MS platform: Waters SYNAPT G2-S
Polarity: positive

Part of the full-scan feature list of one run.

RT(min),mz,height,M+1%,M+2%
8.30,125.111,6.0e2,-,-
8.30,457.958,5.7e2,-,-
8.30,282.054,5.5e2,-,-
8.30,261.132,5.0e2,-,-
8.30,582.977,4.2e2,-,-
8.30,316.982,4.0e2,-,-
8.30,157.135,3.6e2,-,-
8.30,225.159,3.6e2,-,-
8.30,475.931,3.4e2,-,-
8.30,296.296,3.3e2,-,-
8.30,234.185,3.2e2,-,-
8.30,164.094,3.1e2,-,-
8.30,149.060,3.0e2,-,-
8.30,218.041,2.8e2,-,-
8.36,174.160,8.9e2,-,-
8.36,143.032,8.2e2,-,-
8.36,143.019,6.9e2,-,-
8.36,371.327,4.5e2,-,-
8.36,837.222,4.2e2,52,-
8.36,253.190,3.5e2,-,-
8.36,227.139,3.4e2,-,-
8.36,430.089,2.9e2,-,-
8.36,208.133,2.5e2,-,-
8.43,339.058,8.7e2,-,-
8.43,149.025,6.3e2,-,-
8.43,800.257,5.1e2,-,-
8.43,144.066,4.8e2,-,-
8.43,371.063,4.4e2,-,-
8.43,239.148,3.0e2,-,-
8.43,786.603,2.8e2,-,-
8.49,112.896,7.5e2,-,-
8.49,164.091,7.0e2,-,-
8.49,191.056,4.3e2,-,-
8.49,417.034,4.0e2,-,-
8.49,221.024,4.0e2,-,-
8.49,152.108,3.6e2,-,-
8.57,195.118,5.1e2,-,-
8.57,285.145,2.9e2,-,-
8.57,166.160,2.4e2,-,-
8.63,252.171,4.9e2,-,-
